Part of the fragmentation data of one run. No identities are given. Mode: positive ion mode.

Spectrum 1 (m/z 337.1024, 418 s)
149.0585,8 165.0908,8 189.9552,8 193.1236,10 197.2285,10 209.0808,7 221.1160,11 263.1947,7 277.1413,11 277.1810,9 303.1738,3 317.2345,8 318.1538,8 337.1049,100

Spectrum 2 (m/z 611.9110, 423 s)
89.0593,84 117.0833,82 133.0884,73 135.1028,87 140.0689,64 159.1140,71 163.1358,93 177.1117,96 233.0659,76 262.1304,78 308.2271,100 393.7371,71 437.3423,78 463.2531,96 472.2765,69 531.3847,84 570.3224,76 583.2983,78 595.3267,80 600.9207,69 604.4082,73 609.4223,73

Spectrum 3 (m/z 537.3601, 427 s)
89.0616,5 93.0703,5 102.0676,5 117.0960,7 167.1096,5 177.1172,5 255.2297,7 273.1182,6 286.2730,5 330.3100,6 395.2037,6 411.3235,7 417.2618,7 428.2641,6 456.3301,5 457.3491,100 458.3513,23 459.3563,12 504.3257,5 504.8312,5 505.1892,6 517.4014,5

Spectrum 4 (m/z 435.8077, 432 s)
89.0581,100 95.0907,41 109.0645,32 111.1143,54 133.0845,61 151.0076,33 152.1010,36 153.0210,41 177.1122,71 194.0197,35 239.1423,35 241.2565,46 285.2591,32 285.2896,43 318.6940,46 329.1886,52 329.6946,38 339.2733,38 352.2558,39 375.1931,51 377.2104,35 385.2466,36

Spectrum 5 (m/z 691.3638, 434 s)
89.0604,2 177.1147,2 187.1003,2 195.0580,2 229.1595,2 265.1005,2 283.1058,2 283.2592,2 319.1347,2 411.3105,2 571.4155,11 572.4161,4 573.4196,4 587.4124,2 591.4364,3 603.3339,2 611.4168,3 611.4880,3 642.4301,2 688.3660,2 689.4827,3 691.3655,100

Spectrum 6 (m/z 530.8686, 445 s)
85.1022,42 127.1109,41 133.0858,100 135.0885,41 163.0488,51 166.0864,42 177.1130,75 188.0988,48 211.1216,53 241.1111,46 241.1327,43 254.1418,53 320.1697,41 375.2046,46 377.2221,66 441.3062,62 479.8179,51 518.7740,57 522.8561,77 523.2682,47 529.2725,73 530.8658,51

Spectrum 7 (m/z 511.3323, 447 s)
89.0586,29 175.1197,14 177.1107,20 193.1301,13 212.2470,16 232.1270,11 254.1439,19 276.1413,12 289.1612,13 317.1285,12 395.2473,14 395.7467,17 413.2848,13 466.2919,13 481.2461,12 493.3912,12 500.3488,12 500.8745,12 501.3427,19 504.0574,12 508.8677,13 511.3337,100

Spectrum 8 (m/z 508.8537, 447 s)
87.9682,49 89.0587,62 111.1103,64 133.0843,100 135.0956,72 144.0754,53 166.0815,51 177.1045,58 221.0630,62 233.0715,49 249.2185,55 283.1714,53 337.2556,64 352.1254,51 395.2417,81 427.3328,57 467.3504,58 493.4199,51 500.3496,76 500.8420,68 503.3244,77 507.2189,60

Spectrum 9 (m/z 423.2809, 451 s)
89.0594,54 92.9301,29 117.0959,35 135.0354,19 174.0802,30 177.1150,31 195.1212,34 284.7957,24 307.1749,31 307.6881,39 331.1646,28 345.3013,22 349.1755,30 367.1861,22 377.2175,27 385.2938,24 388.3332,31 406.3601,38 421.2538,16 421.2987,17 421.7771,44 423.2826,100

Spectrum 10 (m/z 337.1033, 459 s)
135.1258,12 149.0588,8 169.0539,11 169.1135,9 239.2413,11 303.1397,6 335.2218,7 337.1044,100

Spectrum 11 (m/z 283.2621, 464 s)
85.0601,37 95.0859,35 99.1136,34 109.1041,31 111.0809,100 130.1307,40 139.1204,31 149.1365,30 164.1494,31 170.2002,31 171.1447,42 177.1442,30 177.1655,37 181.1612,40 185.1500,36 192.1631,30 195.1701,33 199.1688,57 247.2442,34 257.8879,31 265.2544,53 266.2560,60

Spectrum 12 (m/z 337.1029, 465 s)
234.1697,15 236.8775,11 247.0000,10 279.8993,10 303.2946,14 321.3118,11 335.0309,6 335.2570,8 337.1042,100

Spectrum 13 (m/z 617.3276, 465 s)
137.0839,5 157.1199,4 179.1015,4 191.1039,5 221.0682,4 223.0922,6 239.0996,5 275.0527,4 300.7440,4 318.1568,4 337.1211,5 346.7414,4 453.3557,6 483.7863,5 497.3837,10 537.3684,8 537.4294,9 569.1169,4 577.3953,5 587.3039,4 602.3409,5 617.3282,100

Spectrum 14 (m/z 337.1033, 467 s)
247.2445,14 271.0746,7 275.0465,10 321.3195,12 335.1408,14 335.1919,9 337.1037,100

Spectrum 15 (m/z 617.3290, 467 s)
97.0544,8 117.0893,8 177.0910,8 200.0238,13 223.0628,9 243.1439,10 265.1010,8 335.2538,8 343.3165,9 375.2895,9 408.3476,9 453.3564,8 497.3766,15 498.3707,8 511.1277,9 513.3706,10 537.2748,10 537.4326,24 538.4202,10 575.3920,11 615.2006,9 617.3301,100

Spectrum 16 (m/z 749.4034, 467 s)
175.1458,3 179.1055,4 215.1424,4 228.1268,3 273.1244,4 287.1460,6 320.1853,3 323.0818,4 327.0817,5 359.2496,4 376.1619,3 449.3140,3 523.3700,4 543.3481,4 629.4600,19 630.4557,5 648.4702,6 649.4825,8 712.6093,3 717.1619,4 727.0621,3 749.4089,100

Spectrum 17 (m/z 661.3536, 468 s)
145.1073,4 281.1306,3 305.8637,4 310.1346,3 321.2375,3 411.3353,3 449.3078,3 495.3582,3 534.4216,3 541.4027,5 543.4194,3 557.4110,3 573.2991,3 581.3994,4 581.4698,9 599.8889,4 612.4034,3 624.7661,3 632.6808,3 643.0620,3 659.5387,3 661.3546,100

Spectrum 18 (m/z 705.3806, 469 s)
133.0859,3 153.1295,3 161.9777,3 203.1088,3 265.1083,2 328.1455,5 541.3853,2 559.3832,2 585.3237,2 585.4317,13 586.4325,6 601.4094,2 603.4355,4 604.4528,4 605.4342,3 625.4338,2 625.5013,2 626.5007,4 645.1196,2 674.9303,2 689.1495,2 705.3842,100

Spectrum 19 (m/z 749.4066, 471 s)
143.0877,3 183.1478,3 250.2260,3 265.0954,3 289.1245,3 392.2289,3 437.3546,3 457.9489,3 513.3694,3 557.4172,3 629.4556,13 630.4667,4 645.4570,5 647.4703,4 648.4781,4 649.4761,6 650.4757,4 667.7026,3 669.5109,4 670.9279,3 747.7056,2 749.4107,100

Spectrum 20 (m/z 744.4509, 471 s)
98.0657,6 111.0789,7 121.1037,7 127.1494,5 133.0865,7 219.1282,5 222.1543,6 252.1323,8 264.2627,5 329.0775,8 358.3304,5 383.3074,7 415.2617,6 421.4386,5 469.2388,5 617.3481,5 646.4517,5 647.4702,100 648.4790,27 649.2700,5 649.4761,18 727.5532,7

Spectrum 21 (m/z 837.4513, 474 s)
89.0606,7 131.1072,6 326.1323,8 361.2651,5 423.1775,5 521.3384,7 527.3881,7 629.3501,7 717.5048,20 717.5435,7 718.5161,8 719.5154,6 735.5193,10 736.5225,26 737.5281,10 738.5357,5 750.3975,6 757.5062,11 757.5748,11 758.5534,5 822.4385,6 837.4634,100

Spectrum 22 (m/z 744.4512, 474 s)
133.0894,10 184.0732,13 204.0865,10 206.9672,11 239.0842,12 251.0455,12 277.0656,10 337.1059,12 413.1677,14 429.2500,10 442.1945,12 463.3040,10 503.3784,10 600.3018,10 629.4552,10 647.4698,100 647.5273,14 648.4727,40 649.4762,19 661.3566,9 684.6353,9 697.4192,9

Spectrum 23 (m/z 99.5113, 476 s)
99.5102,100

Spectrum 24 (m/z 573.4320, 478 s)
91.0334,8 120.0646,8 190.9968,6 196.1113,13 235.0486,10 261.0827,13 261.1438,11 276.1971,11 365.1409,9 369.2990,9 395.3853,10 412.3697,10 414.2645,7 469.3495,8 511.3799,7 538.4433,9 539.4651,8 539.5021,9 540.4928,9 552.1384,7 570.5726,11 573.4312,100

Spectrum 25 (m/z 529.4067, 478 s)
111.0786,16 176.9876,8 184.0539,8 187.9076,14 199.1011,15 251.0828,9 272.2299,11 276.2004,17 310.2923,13 333.1605,12 356.1160,9 400.3148,11 441.1263,10 449.3829,9 449.3972,12 450.3720,10 485.3477,9 504.6068,9 526.5184,15 527.1537,9 527.4020,11 529.4081,100

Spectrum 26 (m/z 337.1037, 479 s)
179.1483,9 231.1963,7 238.0350,7 276.8768,7 315.0570,11 319.2597,7 320.3032,10 335.2084,9 335.2469,7 337.1030,100

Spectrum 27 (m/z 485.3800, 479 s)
115.1121,12 227.1264,9 280.9171,9 287.0214,12 341.1726,12 359.3292,8 405.3533,20 421.2373,7 485.3816,100

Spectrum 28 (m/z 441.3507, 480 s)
109.0645,19 153.8795,4 186.2244,14 201.0956,12 289.1371,11 313.2355,9 325.8045,12 365.2307,12 403.3329,7 421.3433,9 423.4102,12 425.3260,16 438.5126,19 439.5117,30 441.3524,100

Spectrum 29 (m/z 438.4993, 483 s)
169.0123,15 173.0937,19 195.0087,10 208.2410,3 217.1981,17 241.1856,10 249.0644,15 271.3143,13 322.1021,12 383.0299,9 395.3699,14 395.8373,11 400.6819,17 401.2522,15 435.2697,6 435.8640,5 436.2799,10 438.5002,100

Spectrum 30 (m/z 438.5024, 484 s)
140.0662,15 190.9007,8 239.1732,13 320.9771,11 349.2647,16 351.3259,15 357.2146,18 370.0039,16 372.7709,10 425.3017,8 432.0183,4 436.0095,17 436.3214,15 436.4337,8 438.5024,100

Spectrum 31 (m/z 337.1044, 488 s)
191.8982,13 193.0531,9 220.1343,8 293.0995,8 335.1815,10 335.2180,14 337.1047,100

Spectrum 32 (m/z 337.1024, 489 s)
202.8703,9 254.1373,12 309.9067,8 335.1665,6 337.1037,100

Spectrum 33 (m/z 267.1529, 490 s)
250.1436,100

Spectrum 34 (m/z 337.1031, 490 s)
142.9898,7 220.0928,5 231.0995,8 307.0667,9 318.0938,11 319.3132,11 335.1413,8 335.1842,9 337.1032,100

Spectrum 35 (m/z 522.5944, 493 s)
133.0869,13 212.0545,5 233.0744,14 270.9207,6 282.2939,12 286.9033,8 297.0503,10 307.2515,9 337.1712,10 401.8346,6 434.2729,10 441.3692,10 442.3548,9 463.5133,7 475.1055,9 486.1424,9 507.2723,7 522.5905,100

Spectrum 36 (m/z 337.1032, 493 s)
219.8534,6 249.2246,8 293.1401,9 334.7984,5 335.1884,6 337.1017,100

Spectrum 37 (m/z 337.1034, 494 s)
136.9887,6 181.0808,9 209.0609,8 251.1179,9 254.7126,7 291.2103,5 297.2498,7 298.3097,9 319.1568,5 337.1064,100

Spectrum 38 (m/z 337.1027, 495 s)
109.0980,17 151.1522,13 167.1638,12 245.1702,13 289.0699,11 298.3080,22 322.1881,19 337.1031,100

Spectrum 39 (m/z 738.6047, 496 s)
117.0917,17 145.1222,100 145.1507,20 146.1257,26 147.1290,15 217.1818,39 218.1870,21 219.1927,16 228.1783,17 289.2393,64 361.2946,22 433.3438,34 434.3537,14 504.8358,18 505.4023,14 505.4283,14 577.4726,19 649.5229,23 721.5849,51 734.4981,20 737.0370,16 738.6116,49

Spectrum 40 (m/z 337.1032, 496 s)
95.0850,10 116.9689,5 256.0715,11 298.3082,12 305.0357,6 335.1743,9 335.2107,15 337.1052,100

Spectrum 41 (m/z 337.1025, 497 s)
108.0872,11 117.0873,10 195.1033,9 202.8477,8 242.1144,7 298.2324,8 298.3078,18 335.1741,6 337.1047,100

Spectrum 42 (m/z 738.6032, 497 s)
145.1212,100 217.1192,20 217.1689,18 217.1906,13 237.1452,13 267.0052,15 289.2350,66 290.2454,28 291.2139,15 291.2438,14 318.1652,17 346.9764,21 356.3499,13 361.2952,26 362.2971,17 433.3527,34 452.1922,15 579.5521,13 649.5170,25 721.5855,24 723.5970,20 738.6100,81

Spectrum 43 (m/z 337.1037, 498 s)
125.1007,14 298.3110,11 299.3584,5 335.2219,11 337.1046,100

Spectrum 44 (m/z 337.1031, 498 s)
236.8145,9 294.2093,8 298.3123,8 317.1718,6 333.1945,6 335.1823,8 337.1029,100

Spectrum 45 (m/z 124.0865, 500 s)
123.0819,10 124.0387,13 124.0881,100

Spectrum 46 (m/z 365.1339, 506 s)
145.1315,17 271.1603,14 363.2169,11 363.2739,15 365.1293,100

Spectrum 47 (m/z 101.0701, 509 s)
89.0024,25 101.0702,100

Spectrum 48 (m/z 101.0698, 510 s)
78.2096,4 101.0714,100

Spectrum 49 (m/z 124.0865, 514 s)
124.0138,10 124.0382,10 124.0874,100 124.1165,12 124.1424,6

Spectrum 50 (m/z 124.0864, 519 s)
87.0720,8 124.0868,100

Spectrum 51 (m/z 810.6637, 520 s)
127.1106,13 145.1221,100 146.1249,25 191.0240,16 203.1280,12 217.1746,16 218.1868,14 261.1852,14 264.1967,14 289.2377,54 290.2178,11 361.2932,41 433.3462,30 505.3994,20 506.3995,14 577.4757,13 582.0502,12 727.2811,11 734.2473,11 793.6446,31 794.6376,24 810.6591,45

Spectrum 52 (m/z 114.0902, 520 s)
114.0674,24 114.0911,100

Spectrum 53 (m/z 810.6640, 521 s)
145.1220,100 151.0784,8 217.1740,13 217.2183,10 264.2683,8 289.2379,55 289.2826,9 290.2429,14 331.2040,7 337.1027,8 361.2941,11 362.3084,8 433.3450,18 505.4048,23 577.4543,14 721.5583,7 793.6428,27 794.6401,11 796.6557,8 808.5884,8 808.7584,8 810.6732,41

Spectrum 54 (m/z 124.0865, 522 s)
123.0921,16 123.9671,5 124.0336,7 124.0868,100 124.1224,5

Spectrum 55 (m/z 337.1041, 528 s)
98.0636,7 155.0008,9 196.1060,6 209.1531,6 244.1359,6 257.0827,7 335.1873,15 337.1057,100

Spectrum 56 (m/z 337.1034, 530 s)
151.0787,11 168.1772,7 221.1015,7 222.9799,13 278.2434,7 303.2956,9 321.1700,13 321.3057,9 335.1742,8 335.2289,14 337.1053,100

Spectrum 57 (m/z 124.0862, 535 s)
81.0673,3 124.0873,100

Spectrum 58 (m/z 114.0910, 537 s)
114.0330,24 114.0728,24 114.0907,100

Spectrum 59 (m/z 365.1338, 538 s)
101.0641,5 115.0769,10 125.0805,12 191.1651,15 233.1719,14 247.0884,17 255.1577,10 277.8516,12 294.1608,9 322.2846,12 341.2133,13 347.0504,13 360.3797,11 363.2023,11 365.1353,100

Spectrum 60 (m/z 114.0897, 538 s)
114.0261,24 114.0410,24 114.0686,23 114.0915,100

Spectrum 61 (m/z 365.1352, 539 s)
113.0606,18 139.0383,19 152.1111,9 162.9017,20 188.9660,14 196.0085,14 200.8560,16 224.1025,25 252.8599,11 324.0281,14 363.1709,21 365.1371,100

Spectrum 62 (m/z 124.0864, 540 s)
123.0611,6 123.0920,13 123.9694,5 124.0370,7 124.0869,100 124.1535,7

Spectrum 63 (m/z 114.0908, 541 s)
113.0692,15 114.0905,100 114.1198,30

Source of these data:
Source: Homo sapiens
Instrument: maXis
Clinical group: healthy
Material: skin swab, armpit
Method: reverse phase C18, positive ESI, Maxis Impact II
Time: Week 12
Project: Lululemon clothes study
